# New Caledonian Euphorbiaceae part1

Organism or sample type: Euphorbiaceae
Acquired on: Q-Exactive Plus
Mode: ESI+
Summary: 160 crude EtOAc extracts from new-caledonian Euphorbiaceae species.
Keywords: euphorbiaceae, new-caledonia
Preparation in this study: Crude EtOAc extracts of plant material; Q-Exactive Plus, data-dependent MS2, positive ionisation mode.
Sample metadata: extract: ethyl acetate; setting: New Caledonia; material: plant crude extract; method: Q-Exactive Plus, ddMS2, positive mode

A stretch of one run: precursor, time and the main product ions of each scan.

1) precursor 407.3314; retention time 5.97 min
69.071 347
71.050 289
81.070 363
93.070 277
95.086 527
105.070 222
107.086 526
109.102 291
119.086 182
121.101 613
123.117 389
133.101 156
135.117 589
137.133 190
143.085 190
145.101 314
147.117 134
149.133 200
157.101 380
159.117 180
163.148 173
173.132 153
175.148 260
177.164 170
187.148 999
201.164 377
213.164 340
215.180 139
225.164 206
239.180 310
241.195 148
253.195 270
254.203 261
255.211 233
267.211 176
407.332 458

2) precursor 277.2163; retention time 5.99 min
53.039 86
55.055 279
57.071 113
67.055 736
69.071 705
71.086 184
79.055 567
81.034 671
81.071 805
83.050 246
83.086 207
91.055 340
93.071 999
95.050 589
95.086 393
97.102 125
105.071 329
107.086 601
109.065 166
109.102 310
111.081 88
117.070 87
119.086 213
121.102 389
125.096 91
133.102 330
135.117 211
147.117 257
149.133 180
151.112 371
161.133 186
165.128 260
171.117 133
175.148 85
179.143 119
277.217 531

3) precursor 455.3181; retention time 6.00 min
81.071 291
93.071 201
95.086 518
105.071 170
107.087 455
109.102 562
119.086 392
121.102 999
123.118 242
133.102 434
135.117 471
145.102 255
147.118 304
149.133 203
157.102 164
159.118 370
161.134 350
163.149 315
171.118 391
173.134 345
175.149 224
185.133 234
187.148 353
189.165 333
199.149 172
201.165 171
203.180 260
205.160 213
213.128 168
215.144 193
229.196 583
239.181 155
409.307 429
421.313 175
437.308 178
455.315 629

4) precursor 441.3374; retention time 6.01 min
81.071 220
93.071 216
95.086 612
105.070 178
107.086 437
109.102 465
111.081 336
119.086 357
121.102 463
123.117 249
133.101 311
135.117 314
145.102 274
147.117 300
149.133 177
159.117 300
161.133 286
163.149 160
165.128 151
171.117 151
173.133 264
175.148 264
185.133 279
187.148 297
189.164 194
191.143 163
199.149 274
201.128 174
201.165 226
203.143 999
205.159 365
217.159 283
241.195 272
259.206 161
423.326 307
441.338 396

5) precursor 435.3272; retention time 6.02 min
69.070 149
81.070 197
93.070 129
95.086 310
105.070 113
107.086 243
109.102 255
119.086 385
121.101 295
123.117 264
133.101 349
135.117 235
145.101 268
147.117 288
149.133 125
157.101 155
159.117 243
161.133 341
171.117 150
173.133 211
175.148 413
185.132 144
187.148 245
189.164 363
199.148 412
201.164 553
203.180 132
213.164 364
215.180 205
227.180 233
241.195 139
253.195 199
267.211 135
389.321 569
390.324 127
435.326 999

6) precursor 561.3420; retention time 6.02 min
63.930 530
89.060 33
93.032 43
93.070 38
95.086 35
106.040 41
110.134 30
119.085 46
121.063 33
123.042 49
135.042 34
161.057 999
162.063 32
171.117 35
175.073 58
176.080 55
177.088 30
189.089 34
191.105 51
193.084 292
203.105 57
228.095 30
229.120 341
243.100 33
243.136 136
245.115 55
245.152 61
259.131 135
261.110 133
261.146 128
297.184 36
311.162 77
329.172 183
329.207 53
411.251 37
463.283 42

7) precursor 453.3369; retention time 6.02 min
69.071 211
81.071 275
93.070 225
95.086 598
105.070 244
107.086 520
109.102 472
119.086 769
121.101 514
123.117 356
133.101 516
135.117 485
145.101 450
147.117 449
149.133 419
159.117 368
161.133 432
163.148 345
165.128 372
173.133 323
175.148 530
177.164 337
187.148 863
189.164 719
199.148 239
201.164 999
203.179 520
205.159 268
213.164 376
215.180 555
219.175 220
227.179 412
229.196 424
241.196 214
255.211 245
407.331 638

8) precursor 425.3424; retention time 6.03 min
69.071 309
81.070 524
83.086 178
93.070 318
95.086 908
105.070 301
107.086 663
109.102 649
119.086 782
121.101 754
123.117 332
131.086 177
133.101 702
135.117 477
137.133 175
145.101 330
147.117 519
149.133 867
157.101 165
159.117 565
161.133 470
163.148 758
171.117 168
173.133 554
175.148 824
177.164 863
187.148 999
189.164 824
191.180 165
199.148 227
201.164 373
203.144 170
203.180 411
213.164 245
215.180 388
425.347 162

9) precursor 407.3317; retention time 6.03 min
69.071 90
81.070 160
93.070 84
95.086 246
105.070 138
107.086 205
109.102 176
119.086 166
121.101 224
123.117 138
133.101 166
135.117 135
145.101 209
147.117 98
149.133 162
159.117 186
161.132 100
163.148 139
165.128 117
173.133 193
175.148 195
177.164 107
185.133 130
187.148 999
188.152 125
189.164 138
199.148 105
201.164 349
213.164 233
215.179 183
227.179 181
229.195 296
241.195 76
255.210 91
389.320 125
407.332 208

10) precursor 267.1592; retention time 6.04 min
57.071 39
71.086 33
81.070 245
123.081 86
127.075 44
161.060 34
165.091 805
166.094 63
169.086 47
171.117 59
175.075 49
178.062 39
179.107 127
181.086 138
188.083 50
189.091 40
189.127 112
193.086 191
205.086 36
207.102 38
217.122 158
218.129 43
221.154 41
231.138 41
234.125 71
249.148 999
250.152 109
267.159 559

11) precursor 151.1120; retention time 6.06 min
53.039 175
55.019 50
55.055 78
63.918 42
67.055 378
69.034 57
69.071 997
70.074 35
79.055 175
81.034 999
81.071 540
82.037 35
83.050 323
91.055 115
93.070 270
95.050 867
95.086 49
105.070 145
107.086 121
109.065 230
109.102 100
123.081 52
123.117 130
133.101 316
151.112 778

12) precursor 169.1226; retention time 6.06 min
55.055 65
57.071 55
67.055 418
69.071 140
71.050 37
81.034 80
81.071 999
82.074 43
83.050 44
83.086 50
93.070 37
95.050 131
95.086 53
99.044 52
109.065 80
109.102 83
123.117 651
124.120 36
133.102 37
151.112 74
169.123 53

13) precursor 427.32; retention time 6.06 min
55.055 74
69.071 60
81.071 57
83.086 535
95.086 130
107.086 88
109.102 280
119.086 98
121.102 105
123.117 47
133.102 97
135.117 52
147.117 53
149.133 153
150.137 47
159.118 57
161.133 49
163.149 106
164.152 45
171.117 41
173.133 56
175.149 78
177.165 114
178.167 56
187.149 77
188.152 53
189.128 117
189.165 116
190.168 62
203.144 59
205.160 50
331.227 79
371.260 54
409.312 42
412.300 49
427.322 999

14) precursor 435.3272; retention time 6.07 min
69.071 559
95.086 219
105.070 200
107.086 233
109.102 185
119.086 284
121.102 202
133.101 220
145.102 274
147.117 268
157.102 236
159.117 414
161.133 238
171.117 225
173.133 268
175.149 999
177.163 125
185.133 126
187.149 274
189.164 235
199.149 302
201.164 381
213.165 788
215.180 411
227.180 203
241.195 120
321.258 116
333.258 193
346.267 156
351.232 149
365.249 134
366.256 217
367.262 164
379.264 352
389.322 357
435.328 926

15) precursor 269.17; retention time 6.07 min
57.071 40
81.071 187
82.074 121
123.081 48
124.084 45
127.076 32
162.064 37
165.092 362
166.095 639
167.097 71
172.121 54
176.079 39
179.066 33
179.107 41
180.111 117
181.087 52
182.090 108
189.088 53
190.095 33
190.131 117
193.086 67
194.090 164
206.090 39
208.106 31
218.126 146
219.133 40
222.157 40
232.142 42
235.129 73
250.153 999
251.155 189

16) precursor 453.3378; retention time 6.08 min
81.070 272
93.070 220
95.086 501
105.070 270
107.086 402
109.102 441
119.086 457
121.101 500
123.117 212
133.101 520
135.117 287
145.101 356
147.117 249
149.133 364
159.117 404
161.133 413
163.148 477
165.127 999
171.117 217
173.132 457
175.148 742
177.164 539
185.133 201
187.148 834
189.164 564
199.148 329
201.164 521
203.179 216
213.164 744
215.179 610
227.180 265
241.195 202
243.211 199
255.211 308
407.331 421
435.327 263

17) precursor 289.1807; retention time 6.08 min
55.019 87
63.966 127
67.055 116
69.071 165
71.086 115
81.034 117
81.070 177
91.055 123
93.070 203
95.050 169
95.086 129
103.054 148
105.070 98
107.086 84
117.070 106
119.086 100
121.065 999
131.085 103
133.065 98
133.102 113
145.065 128
145.102 111
147.080 89
155.085 94
159.080 130
159.117 99
169.101 107
173.096 234
187.112 149
201.091 140
211.005 139
243.175 319
267.054 97
271.169 157
285.064 107
289.181 210

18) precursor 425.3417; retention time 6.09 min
64.009 283
69.071 206
81.071 337
83.086 133
93.070 200
95.086 671
105.070 232
107.086 417
109.102 443
119.086 710
121.102 517
123.117 242
133.101 687
135.117 385
145.102 304
147.117 336
149.133 689
157.102 131
159.117 521
161.133 387
163.148 635
173.133 484
175.148 794
177.164 789
185.132 133
187.148 999
189.164 800
191.180 129
199.149 181
201.164 329
203.180 330
213.164 342
215.180 331
227.180 144
235.169 127
425.344 158

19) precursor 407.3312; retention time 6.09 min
69.071 111
81.071 197
93.070 98
95.086 279
105.070 184
107.086 219
109.102 184
119.086 180
121.102 221
123.117 147
131.086 82
133.101 146
135.117 147
145.101 227
147.117 90
149.133 198
157.101 94
159.117 153
161.133 149
163.148 157
165.128 148
173.133 183
175.148 253
177.164 180
185.133 150
187.148 999
188.152 113
189.164 172
199.148 123
201.164 197
213.164 253
215.180 164
227.180 134
255.211 93
389.321 129
407.332 186

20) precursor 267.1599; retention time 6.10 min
79.055 35
81.071 644
127.076 48
161.060 38
165.091 886
166.095 61
167.071 35
169.086 61
171.117 32
175.076 86
179.107 40
181.086 151
189.092 33
189.128 159
193.086 190
217.123 186
218.130 42
234.125 76
249.149 999
250.152 116
267.160 619

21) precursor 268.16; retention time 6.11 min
79.055 35
81.070 796
82.074 81
123.081 39
127.075 56
149.060 32
161.060 43
165.091 999
166.094 180
167.070 44
169.086 78
171.117 32
175.075 77
179.107 33
181.086 169
189.091 37
189.127 145
190.131 43
191.070 31
193.086 196
194.089 47
207.102 30
217.122 183
218.127 78
234.125 77
235.130 39
249.149 941
250.152 338
268.163 190

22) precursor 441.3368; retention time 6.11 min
81.070 175
93.070 171
95.086 391
107.086 264
109.102 359
119.086 304
121.101 299
123.117 188
133.101 225
135.117 234
145.101 191
147.117 256
149.096 223
149.133 179
151.112 145
159.117 215
161.133 245
163.148 181
173.133 225
175.148 200
177.127 179
185.132 184
187.112 147
187.148 200
189.164 176
191.143 247
199.149 139
201.128 176
201.164 186
203.143 999
204.148 131
205.159 312
217.159 439
231.174 152
423.326 206
441.341 220

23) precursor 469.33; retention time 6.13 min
63.924 185
69.071 73
81.071 169
93.070 93
95.086 190
107.086 191
109.102 214
119.086 217
121.102 211
123.081 77
123.117 98
131.086 82
133.102 151
135.117 89
137.096 109
145.101 151
147.117 121
149.096 78
149.133 78
159.117 253
161.096 73
161.133 139
173.133 130
175.112 80
175.148 162
187.149 132
189.128 88
189.164 116
199.149 104
201.164 197
203.143 999
204.147 138
215.180 158
217.159 462
218.162 73
423.327 80

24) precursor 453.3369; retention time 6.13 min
63.977 455
69.070 258
81.070 369
93.070 251
95.086 565
105.070 283
107.086 570
109.102 422
119.086 548
121.102 685
123.117 264
133.101 544
135.117 310
145.101 357
147.117 384
149.132 383
159.117 477
161.097 279
161.132 519
163.148 539
165.127 999
173.132 552
175.148 790
177.164 562
187.148 999
189.164 598
199.148 430
201.164 559
203.180 330
213.164 676
215.179 590
227.179 426
229.195 352
255.211 324
407.331 676
435.325 345

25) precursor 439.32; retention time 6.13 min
69.071 231
81.070 313
93.070 287
95.086 479
105.070 242
107.086 584
109.102 463
119.086 457
121.102 479
123.117 187
131.085 259
133.101 410
135.117 261
145.101 979
147.117 346
149.133 448
150.136 243
159.117 582
161.132 333
163.148 254
173.133 285
175.148 387
176.152 191
187.112 553
187.148 673
189.164 301
190.167 196
201.127 612
201.164 999
202.135 199
202.167 344
203.143 951
204.150 214
217.159 320
425.306 285
439.321 258

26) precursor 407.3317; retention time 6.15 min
69.071 70
81.070 117
95.086 175
105.070 94
107.086 142
109.102 129
119.086 97
121.101 140
123.117 92
133.101 118
135.117 90
145.101 196
147.117 71
149.133 124
157.101 55
159.117 142
161.133 78
163.148 92
165.127 96
171.117 55
173.132 121
175.148 140
177.164 89
185.133 126
187.148 999
188.152 102
189.164 127
199.148 75
201.164 323
213.164 160
215.179 118
227.179 93
229.195 65
255.211 62
389.321 77
407.332 121

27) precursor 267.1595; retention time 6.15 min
81.070 572
123.081 46
127.075 36
149.060 30
151.076 31
161.060 38
165.091 839
166.095 63
169.086 51
175.075 57
179.107 45
181.086 120
189.127 139
193.086 185
207.101 32
217.122 170
218.128 35
234.125 64
249.149 999
250.152 92
267.159 587

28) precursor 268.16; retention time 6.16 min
57.071 36
63.916 33
79.055 41
81.070 696
82.074 81
123.081 49
127.076 58
151.076 31
161.060 46
165.091 999
166.095 184
167.070 39
169.086 69
171.117 39
175.076 84
179.107 60
181.086 157
182.089 30
189.091 38
189.128 166
190.131 41
193.086 214
194.089 41
207.102 34
217.123 190
218.128 81
234.125 86
235.131 38
249.149 998
250.152 340
268.163 213

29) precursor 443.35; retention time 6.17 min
81.070 35
95.086 80
105.070 31
107.086 53
109.102 59
119.086 44
121.101 55
133.101 55
135.117 43
145.101 55
147.117 36
159.117 43
161.133 41
175.148 39
177.164 59
187.148 76
201.164 101
203.143 60
205.159 999
206.162 101
215.180 53
407.331 52
443.355 40

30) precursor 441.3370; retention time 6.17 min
64.017 243
81.070 247
93.070 164
95.086 458
107.086 419
109.101 391
119.086 323
121.102 339
123.117 229
133.101 344
135.117 267
145.101 285
147.117 283
149.132 186
159.117 322
161.133 238
163.148 195
165.127 172
173.132 222
175.148 226
177.128 187
185.132 188
187.148 432
189.128 164
189.164 198
191.143 221
199.148 191
201.127 166
201.164 235
203.143 999
204.147 163
205.159 316
217.159 514
231.174 177
423.327 300
441.336 196

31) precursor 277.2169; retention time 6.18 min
55.055 181
57.071 66
63.897 65
67.055 364
69.071 207
71.086 91
79.055 504
81.071 498
83.086 153
91.055 148
93.070 999
95.050 85
95.086 419
97.102 81
99.081 91
105.070 184
107.086 661
109.065 52
109.102 182
119.086 192
121.102 545
123.117 62
131.086 71
133.101 189
135.117 544
145.101 58
147.117 193
149.133 236
151.112 148
159.117 58
161.133 114
163.148 84
171.117 70
175.149 59
259.206 60
277.217 238

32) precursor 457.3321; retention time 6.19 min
69.071 309
81.070 472
83.086 214
93.070 343
95.086 818
105.070 243
107.086 677
109.101 761
119.086 679
121.101 790
123.117 458
133.101 642
135.117 667
145.101 348
147.117 489
149.132 405
159.117 511
161.132 519
163.112 221
163.148 400
173.133 443
175.148 379
177.164 406
187.148 585
189.128 292
189.164 443
191.143 269
199.148 238
201.164 434
203.144 299
203.180 293
205.158 534
215.179 272
219.138 409
233.153 246
332.235 999

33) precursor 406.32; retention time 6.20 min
69.071 64
81.070 100
93.070 58
95.086 164
105.070 58
107.086 113
109.101 126
119.086 97
121.101 134
123.117 73
131.086 53
133.101 103
135.117 84
145.101 307
147.117 58
149.133 60
157.101 98
159.117 135
161.133 58
170.109 59
171.117 154
173.133 84
175.148 87
177.164 84
183.117 171
185.133 549
186.136 127
187.148 999
188.151 193
189.165 68
199.148 370
200.152 98
201.164 282
211.148 52
213.164 108
253.195 65

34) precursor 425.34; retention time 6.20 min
69.071 351
81.070 334
83.086 178
93.070 272
95.086 709
105.070 240
107.086 557
109.102 569
119.086 558
121.101 538
123.117 261
133.102 524
135.117 352
145.101 237
147.117 337
149.133 455
159.117 430
161.132 382
163.148 475
171.118 155
173.133 337
175.148 665
177.128 181
177.164 518
185.133 135
187.148 999
189.164 638
199.148 170
201.164 366
203.143 287
203.180 286
205.159 916
213.164 198
215.179 249
407.332 152
425.346 249

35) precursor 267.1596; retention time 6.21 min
79.055 45
81.071 999
82.074 40
123.081 39
127.076 45
137.060 34
149.060 49
161.060 33
165.091 763
166.094 47
167.071 54
169.086 164
171.117 34
175.076 101
175.112 36
179.107 49
181.086 236
189.091 102
189.127 244
193.086 116
194.010 44
207.102 104
207.138 37
217.123 287
218.128 39
221.154 31
234.126 112
244.051 46
245.048 53
249.149 981
250.152 134
267.159 729

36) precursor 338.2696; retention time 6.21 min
55.055 61
57.071 88
60.045 112
67.055 192
69.071 192
71.086 42
79.055 48
81.071 326
83.086 87
93.070 128
95.086 258
97.065 65
97.102 92
107.086 75
109.102 146
111.117 50
119.086 51
121.101 221
123.117 57
128.144 184
133.101 41
135.117 79
139.112 259
145.101 37
154.122 63
154.159 43
159.117 39
168.138 48
261.221 184
278.248 292
292.264 78
296.259 999
297.263 112
310.274 248
320.259 121
338.269 233

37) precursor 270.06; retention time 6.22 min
64.009 72
81.071 36
98.974 44
116.985 833
131.000 408
134.995 100
140.985 55
143.000 254
144.980 74
145.016 93
146.995 53
155.000 79
155.037 78
157.016 61
158.995 813
159.999 40
160.975 50
161.011 195
162.990 35
170.995 38
173.011 407
174.990 470
175.026 32
177.006 129
189.006 168
196.005 33
199.027 48
229.037 45
247.048 999
248.050 79
265.059 278

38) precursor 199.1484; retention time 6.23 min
69.070 45
74.097 43
129.070 38
142.078 36
143.086 164
156.094 242
157.101 353
158.104 34
169.101 38
170.109 346
171.117 999
172.120 90
184.125 120
199.148 832

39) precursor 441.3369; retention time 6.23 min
69.071 221
81.071 259
83.086 172
93.070 264
95.086 670
105.070 156
107.086 448
109.101 508
119.086 367
121.101 522
123.117 327
133.101 388
135.117 471
145.101 309
147.117 294
149.133 282
151.112 154
159.117 302
161.132 270
163.148 141
173.132 235
175.148 332
177.127 168
177.164 164
185.133 226
187.148 345
189.164 273
199.149 185
201.127 169
201.164 247
203.143 999
203.180 150
205.159 359
217.159 365
423.326 304
441.342 199

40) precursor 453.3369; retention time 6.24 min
63.962 417
69.070 258
81.071 455
93.070 295
95.086 807
105.070 282
107.086 780
109.102 625
119.086 706
121.101 658
123.117 470
133.101 711
135.117 521
137.096 269
145.101 474
147.117 404
149.132 363
157.101 251
159.117 533
161.132 403
163.148 418
165.127 954
173.132 554
175.148 694
177.164 399
185.133 298
187.148 999
189.164 618
199.148 319
201.164 663
203.180 294
213.164 596
215.180 472
227.179 347
255.211 255
407.330 496
